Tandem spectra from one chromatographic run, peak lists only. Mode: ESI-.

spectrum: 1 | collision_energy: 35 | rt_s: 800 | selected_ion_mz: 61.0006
|m/z (Th)|Rel. Int. (%)|
|:-:|:-:|
|60.9919|100|
END

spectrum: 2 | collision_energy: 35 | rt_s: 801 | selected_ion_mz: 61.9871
|m/z (Th)|Rel. Int. (%)|
|:-:|:-:|
|61.9872|100|
|61.9952|17|
END

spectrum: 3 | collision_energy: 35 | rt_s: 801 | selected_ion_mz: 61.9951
|m/z (Th)|Rel. Int. (%)|
|:-:|:-:|
|61.9872|100|
|61.9951|17|
END

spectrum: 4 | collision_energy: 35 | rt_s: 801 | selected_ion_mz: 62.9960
|m/z (Th)|Rel. Int. (%)|
|:-:|:-:|
|62.9962|100|
END

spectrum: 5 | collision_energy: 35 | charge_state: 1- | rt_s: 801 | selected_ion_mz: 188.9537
|m/z (Th)|Rel. Int. (%)|
|:-:|:-:|
|148.9610|100|
|74.9926|18|
|188.9537|13|
|174.9405|9|
|90.9702|6|
|132.9834|5|
|149.9617|3|
|106.0399|2|
|147.0666|1|
|65.0135|1|
|56.9946|1|
|148.0508|1|
END

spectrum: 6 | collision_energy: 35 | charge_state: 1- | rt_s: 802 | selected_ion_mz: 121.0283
|m/z (Th)|Rel. Int. (%)|
|:-:|:-:|
|121.0285|100|
|94.9919|93|
|93.0334|48|
|65.9974|20|
|75.9510|11|
|65.0133|9|
|82.8960|8|
|61.9870|8|
|85.8742|8|
END

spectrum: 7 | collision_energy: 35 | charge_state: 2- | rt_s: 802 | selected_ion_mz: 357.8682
|m/z (Th)|Rel. Int. (%)|
|:-:|:-:|
|331.9164|100|
|322.8844|45|
|221.0193|37|
|305.9367|34|
|309.8944|27|
|335.8747|23|
|331.8901|22|
|344.8804|21|
|61.9873|20|
|349.9258|14|
|685.7443|13|
|64.9939|13|
|349.2564|13|
|551.9948|13|
|323.3846|12|
|336.3750|12|
|309.4809|12|
|69.1243|12|
|219.3783|12|
|221.0304|12|
|144.3548|11|
|78.8771|11|
|333.5384|11|
|50.1993|11|
|62.4450|11|
|69.0950|11|
|55.3155|10|
|66.8204|10|
END

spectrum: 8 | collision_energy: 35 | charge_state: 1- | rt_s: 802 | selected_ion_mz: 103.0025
|m/z (Th)|Rel. Int. (%)|
|:-:|:-:|
|59.0127|100|
|74.9927|12|
|57.0335|6|
|103.0027|5|
|76.9902|5|
|94.1030|4|
|70.0655|4|
END

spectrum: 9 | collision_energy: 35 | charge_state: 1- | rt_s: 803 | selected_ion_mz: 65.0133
|m/z (Th)|Rel. Int. (%)|
|:-:|:-:|
|65.0134|100|
|64.0055|2|
|64.9691|2|
|63.9613|1|
END

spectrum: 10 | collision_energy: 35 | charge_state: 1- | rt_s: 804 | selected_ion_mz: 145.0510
|m/z (Th)|Rel. Int. (%)|
|:-:|:-:|
|118.0400|100|
|145.0509|48|
|100.9249|16|
|101.0596|13|
|77.0133|12|
|102.0551|7|
|53.0765|6|
|90.8872|5|
|116.0806|5|
END

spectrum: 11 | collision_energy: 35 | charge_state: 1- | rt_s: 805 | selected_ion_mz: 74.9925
|m/z (Th)|Rel. Int. (%)|
|:-:|:-:|
|74.9926|100|
|59.9661|1|
END

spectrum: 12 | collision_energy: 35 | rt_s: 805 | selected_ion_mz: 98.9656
|m/z (Th)|Rel. Int. (%)|
|:-:|:-:|
|82.9528|100|
|72.0842|82|
END

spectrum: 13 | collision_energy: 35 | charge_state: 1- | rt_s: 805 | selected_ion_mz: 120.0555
|m/z (Th)|Rel. Int. (%)|
|:-:|:-:|
|120.0557|100|
|61.9871|7|
|65.0132|4|
|94.9918|4|
|79.0291|2|
|64.9757|1|
|84.0749|1|
|65.9974|1|
|93.0851|1|
|82.0735|1|
END

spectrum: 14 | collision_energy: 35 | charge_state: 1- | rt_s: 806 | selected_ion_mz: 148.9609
|m/z (Th)|Rel. Int. (%)|
|:-:|:-:|
|148.9610|100|
|74.9926|57|
|75.9934|2|
|90.9702|1|
|106.0399|1|
|90.9324|1|
END

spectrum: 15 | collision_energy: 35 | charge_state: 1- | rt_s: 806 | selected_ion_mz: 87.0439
|m/z (Th)|Rel. Int. (%)|
|:-:|:-:|
|87.0440|100|
|75.0857|6|
|69.0536|4|
|50.9627|3|
END

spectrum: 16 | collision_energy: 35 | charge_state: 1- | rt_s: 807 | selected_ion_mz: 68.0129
|m/z (Th)|Rel. Int. (%)|
|:-:|:-:|
|68.0130|100|
|50.0024|33|
|65.9974|3|
|62.0831|1|
END

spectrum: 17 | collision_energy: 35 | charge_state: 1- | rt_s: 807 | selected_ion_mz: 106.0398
|m/z (Th)|Rel. Int. (%)|
|:-:|:-:|
|106.0399|100|
|65.0133|15|
|64.0181|11|
|79.0289|1|
|59.9953|1|
|103.9191|1|
END

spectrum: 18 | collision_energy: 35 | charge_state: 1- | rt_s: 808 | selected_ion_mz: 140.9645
|m/z (Th)|Rel. Int. (%)|
|:-:|:-:|
|74.9926|100|
|63.9612|6|
|75.9934|2|
|78.9579|2|
|140.9646|2|
END

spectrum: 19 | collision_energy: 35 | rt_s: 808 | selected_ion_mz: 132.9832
|m/z (Th)|Rel. Int. (%)|
|:-:|:-:|
|132.9833|100|
|115.0026|69|
|71.0126|41|
|74.9925|9|
|72.9919|8|
|93.0001|7|
|89.0232|7|
|75.0075|5|
|91.0289|3|
|106.0399|2|
|65.0133|2|
|74.9897|1|
|82.0397|1|
|59.0126|1|
END

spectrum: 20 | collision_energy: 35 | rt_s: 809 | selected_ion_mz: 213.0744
|m/z (Th)|Rel. Int. (%)|
|:-:|:-:|
|213.0783|100|
|64.9691|20|
|149.1157|12|
|63.9613|10|
|147.1000|8|
|142.0043|5|
|141.0007|4|
|93.0528|4|
|92.0494|3|
|136.0429|3|
|157.0154|2|
|148.1123|2|
|137.0464|1|
|65.9685|1|
|156.0117|1|
|66.9649|1|
|146.0967|1|
|94.0367|1|
END

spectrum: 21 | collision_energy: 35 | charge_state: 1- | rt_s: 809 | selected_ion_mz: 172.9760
|m/z (Th)|Rel. Int. (%)|
|:-:|:-:|
|132.9833|100|
|172.9761|86|
|90.9702|55|
|74.9926|48|
|154.9466|28|
|154.9588|18|
|132.0558|11|
|146.0349|6|
|65.0132|5|
|133.9842|4|
|91.0289|3|
|78.9578|3|
|119.0241|3|
|131.0354|2|
|67.0290|2|
|146.0716|2|
|111.0804|2|
|130.0401|2|
|106.0399|2|
|130.9824|2|
|105.0444|2|
|81.0445|2|
|149.9621|2|
|111.0441|2|
|128.0900|2|
|76.9689|1|
|71.9121|1|
|69.0284|1|
END

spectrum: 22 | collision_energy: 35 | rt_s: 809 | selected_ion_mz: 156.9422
|m/z (Th)|Rel. Int. (%)|
|:-:|:-:|
|90.9702|100|
|93.0527|13|
|74.9926|7|
|130.0401|6|
|156.9425|5|
|92.0494|3|
|115.0291|2|
|133.9841|2|
|65.0133|2|
|79.9800|1|
|134.9603|1|
END

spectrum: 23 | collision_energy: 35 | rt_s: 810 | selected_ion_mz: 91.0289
|m/z (Th)|Rel. Int. (%)|
|:-:|:-:|
|91.0290|100|
|74.9896|66|
|50.0024|26|
|59.9660|10|
|64.0182|6|
|78.8753|5|
|69.0311|5|
END

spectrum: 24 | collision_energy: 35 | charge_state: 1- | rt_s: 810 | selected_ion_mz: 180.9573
|m/z (Th)|Rel. Int. (%)|
|:-:|:-:|
|74.9926|100|
|140.9646|48|
|158.9753|16|
|93.0334|14|
|180.9576|4|
|137.0234|4|
|75.9935|2|
|78.9579|1|
|61.9872|1|
|75.9913|1|
|80.9157|1|
|115.0000|1|
|75.9661|1|
|86.9526|1|
END

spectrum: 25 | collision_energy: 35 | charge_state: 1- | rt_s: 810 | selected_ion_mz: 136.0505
|m/z (Th)|Rel. Int. (%)|
|:-:|:-:|
|136.0509|100|
|61.9872|50|
|96.0318|44|
|119.0163|42|
|67.0290|33|
|109.0398|31|
|118.0402|30|
|118.0128|27|
|106.0400|27|
|81.0447|23|
|73.0194|21|
|74.0228|20|
|94.0399|19|
|107.1042|17|
|65.0133|16|
|69.0461|15|
|100.1224|15|
|77.0598|14|
|68.9266|13|
END

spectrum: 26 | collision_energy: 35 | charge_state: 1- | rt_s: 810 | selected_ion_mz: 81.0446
|m/z (Th)|Rel. Int. (%)|
|:-:|:-:|
|81.0446|100|
|65.0133|18|
|78.9579|6|
|64.0181|5|
END

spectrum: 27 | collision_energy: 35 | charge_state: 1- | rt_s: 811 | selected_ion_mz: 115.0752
|m/z (Th)|Rel. Int. (%)|
|:-:|:-:|
|115.0754|100|
|71.0127|39|
|74.9926|32|
|73.0396|15|
|71.0491|15|
|89.0134|6|
|59.0126|5|
END

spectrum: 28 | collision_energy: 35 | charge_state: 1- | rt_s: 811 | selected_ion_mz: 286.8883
|m/z (Th)|Rel. Int. (%)|
|:-:|:-:|
|273.8992|100|
|74.9927|54|
|260.9094|46|
|264.9428|40|
|240.9129|26|
|222.1492|23|
|286.8892|18|
|273.8854|13|
|246.9442|11|
|206.9526|11|
|246.9311|11|
|253.9021|10|
|161.7994|9|
|261.9280|9|
|140.9648|9|
|80.0763|9|
|145.9691|8|
|206.9418|8|
|75.8872|8|
END

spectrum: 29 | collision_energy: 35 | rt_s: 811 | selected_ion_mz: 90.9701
|m/z (Th)|Rel. Int. (%)|
|:-:|:-:|
|90.9702|100|
|74.9896|11|
|50.0024|3|
|59.9661|1|
|54.9069|1|
END

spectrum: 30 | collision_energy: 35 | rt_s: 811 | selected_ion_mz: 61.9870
|m/z (Th)|Rel. Int. (%)|
|:-:|:-:|
|61.9872|100|
|61.9952|21|
END

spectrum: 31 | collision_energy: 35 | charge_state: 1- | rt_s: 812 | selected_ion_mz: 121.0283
|m/z (Th)|Rel. Int. (%)|
|:-:|:-:|
|121.0284|100|
|94.9919|95|
|93.0334|44|
|65.9974|14|
|65.0133|13|
|75.8786|11|
|79.0290|10|
|94.0286|9|
|61.9872|8|
END

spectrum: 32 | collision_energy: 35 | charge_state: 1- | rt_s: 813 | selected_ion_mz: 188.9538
|m/z (Th)|Rel. Int. (%)|
|:-:|:-:|
|148.9610|100|
|74.9926|18|
|188.9539|13|
|174.9406|11|
|90.9701|7|
|132.9835|5|
|149.9621|2|
|106.0400|2|
|65.0133|2|
|56.9945|2|
|72.9919|1|
|147.0670|1|
|148.0506|1|
END

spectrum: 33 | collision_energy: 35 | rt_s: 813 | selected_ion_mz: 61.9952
|m/z (Th)|Rel. Int. (%)|
|:-:|:-:|
|61.9872|100|
|61.9952|19|
END

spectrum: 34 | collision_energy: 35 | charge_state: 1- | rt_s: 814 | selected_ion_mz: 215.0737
|m/z (Th)|Rel. Int. (%)|
|:-:|:-:|
|215.0739|100|
|148.9610|47|
|66.9649|20|
|174.9405|13|
|149.1156|13|
|65.9571|11|
|147.1000|9|
|192.9514|8|
|188.9541|5|
|144.0001|4|
|144.0080|4|
|93.0528|4|
|74.9927|4|
|92.0494|3|
|142.9966|3|
|138.0388|2|
|159.0109|2|
|132.9835|2|
|149.9619|2|
|139.0421|2|
|158.0076|1|
|172.0033|1|
|151.1223|1|
|171.0191|1|
|90.9701|1|
END

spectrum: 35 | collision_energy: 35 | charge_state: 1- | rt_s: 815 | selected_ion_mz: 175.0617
|m/z (Th)|Rel. Int. (%)|
|:-:|:-:|
|148.9610|100|
|74.9926|32|
|134.9808|32|
|87.0440|22|
|57.0334|21|
|101.0233|16|
|131.0340|15|
|90.9701|12|
|69.0334|9|
|113.0233|9|
|76.9901|8|
|175.0615|7|
|134.0350|5|
|148.0509|5|
|149.9618|5|
|85.0282|4|
|152.9826|4|
|106.0399|3|
|65.0133|3|
|133.0396|3|
|133.0508|3|
|135.9816|2|
|156.9431|2|
|73.0284|2|
|75.9935|2|
|132.9833|2|
|121.0398|2|
|81.0448|2|
END

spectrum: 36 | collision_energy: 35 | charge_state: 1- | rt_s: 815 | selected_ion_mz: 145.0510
|m/z (Th)|Rel. Int. (%)|
|:-:|:-:|
|118.0400|100|
|145.0509|36|
|100.9247|11|
|64.0181|9|
|77.0133|9|
|128.0347|8|
|102.0551|7|
|79.0736|7|
|101.0090|7|
|101.0596|6|
|141.0980|6|
|61.0128|5|
END

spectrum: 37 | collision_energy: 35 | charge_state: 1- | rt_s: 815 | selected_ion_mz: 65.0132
|m/z (Th)|Rel. Int. (%)|
|:-:|:-:|
|65.0133|100|
|64.0056|3|
|64.9691|2|
END

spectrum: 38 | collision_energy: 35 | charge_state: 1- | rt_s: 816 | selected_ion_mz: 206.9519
|m/z (Th)|Rel. Int. (%)|
|:-:|:-:|
|206.9521|100|
|132.9834|7|
|74.9927|2|
|148.9610|2|
|140.9647|1|
|188.9411|1|
|78.9579|1|
|126.9039|1|
END

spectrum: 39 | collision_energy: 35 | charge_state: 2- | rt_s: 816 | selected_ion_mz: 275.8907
|m/z (Th)|Rel. Int. (%)|
|:-:|:-:|
|249.9122|100|
|236.9221|50|
|271.9067|29|
|262.9024|27|
|250.4132|25|
|223.9323|18|
|249.9663|15|
|272.4077|12|
|209.9498|11|
|190.9749|11|
|253.9135|10|
|237.4226|10|
|263.4028|10|
|262.9176|9|
|226.7669|9|
|159.5775|7|
|429.8553|6|
|74.9925|6|
|262.4194|6|
|249.4297|6|
|365.1206|6|
|185.6388|6|
|240.9044|6|
|249.9430|5|
|411.2067|5|
|66.2741|5|
|66.3262|5|
|69.0590|5|
END

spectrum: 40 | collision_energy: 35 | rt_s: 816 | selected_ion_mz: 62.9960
|m/z (Th)|Rel. Int. (%)|
|:-:|:-:|
|62.9962|100|
|60.9920|1|
END

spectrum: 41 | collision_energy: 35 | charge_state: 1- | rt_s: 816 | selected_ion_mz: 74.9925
|m/z (Th)|Rel. Int. (%)|
|:-:|:-:|
|74.9926|100|
|59.9661|1|
END

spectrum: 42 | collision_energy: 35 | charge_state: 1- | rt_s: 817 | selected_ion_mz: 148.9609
|m/z (Th)|Rel. Int. (%)|
|:-:|:-:|
|148.9610|100|
|74.9926|58|
|75.9934|2|
|106.0400|1|
|90.9701|1|
END

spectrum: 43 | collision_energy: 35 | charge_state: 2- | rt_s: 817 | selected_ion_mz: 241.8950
|m/z (Th)|Rel. Int. (%)|
|:-:|:-:|
|241.8956|100|
|74.9926|76|
|228.9050|49|
|228.9332|31|
|431.8317|26|
|250.9005|24|
|221.8987|21|
|215.9154|20|
|356.8380|20|
|202.0032|16|
|195.9193|16|
|61.9872|14|
|75.9934|13|
|208.9091|13|
|215.9440|13|
|226.9194|13|
|405.8509|11|
|202.9540|11|
|226.9837|11|
|381.1715|10|
|76.9901|9|
|229.4341|9|
|107.6006|9|
|89.6718|8|
|155.8951|8|
|63.5631|8|
|162.3972|8|
|91.7272|8|
END

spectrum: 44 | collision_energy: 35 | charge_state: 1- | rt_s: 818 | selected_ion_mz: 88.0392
|m/z (Th)|Rel. Int. (%)|
|:-:|:-:|
|88.0392|100|
|83.0069|16|
|75.8975|15|
|52.9020|15|
|75.8946|15|
END

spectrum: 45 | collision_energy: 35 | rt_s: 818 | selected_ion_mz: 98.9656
|m/z (Th)|Rel. Int. (%)|
|:-:|:-:|
|82.9529|100|
|57.0333|97|
|78.9580|82|
|61.0424|60|
END

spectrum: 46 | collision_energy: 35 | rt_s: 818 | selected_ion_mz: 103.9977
|m/z (Th)|Rel. Int. (%)|
|:-:|:-:|
|60.0079|100|
|59.0126|13|
|78.0443|12|
|99.9790|12|
|69.0690|11|
END

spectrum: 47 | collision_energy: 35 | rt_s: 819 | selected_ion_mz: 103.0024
|m/z (Th)|Rel. Int. (%)|
|:-:|:-:|
|59.0127|100|
|57.0334|18|
|76.9901|15|
|103.0026|7|
|74.9926|6|
|78.8867|6|
|61.9287|5|
|57.0348|5|
END

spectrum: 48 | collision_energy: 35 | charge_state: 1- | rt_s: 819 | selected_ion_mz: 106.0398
|m/z (Th)|Rel. Int. (%)|
|:-:|:-:|
|106.0400|100|
|65.0134|15|
|64.0181|11|
|59.9953|2|
|103.9192|1|
|79.0289|1|
|102.9223|1|
END

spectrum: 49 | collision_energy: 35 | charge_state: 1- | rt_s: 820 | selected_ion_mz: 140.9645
|m/z (Th)|Rel. Int. (%)|
|:-:|:-:|
|74.9926|100|
|63.9612|5|
|75.9935|2|
|140.9647|2|
END

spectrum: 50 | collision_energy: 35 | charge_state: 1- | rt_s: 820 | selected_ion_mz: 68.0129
|m/z (Th)|Rel. Int. (%)|
|:-:|:-:|
|68.0130|100|
|50.0024|39|
|65.9974|2|
|54.5885|1|
|55.9637|1|
END

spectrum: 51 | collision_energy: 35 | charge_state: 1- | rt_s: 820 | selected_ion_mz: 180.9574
|m/z (Th)|Rel. Int. (%)|
|:-:|:-:|
|74.9926|100|
|140.9647|46|
|93.0334|17|
|158.9754|16|
|137.0235|9|
|180.9574|4|
|80.9157|2|
|78.9581|1|
|75.9934|1|
|128.1443|1|
|66.9180|1|
|66.9161|1|
END

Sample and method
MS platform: Q Exactive
Run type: pooled QC
Method: HILIC negative mode DDA
This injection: material: Marine particulate matter; chromatography: HILIC; SeQuant ZIC- pHILIC (150 x 2.1mm,5um)
Title: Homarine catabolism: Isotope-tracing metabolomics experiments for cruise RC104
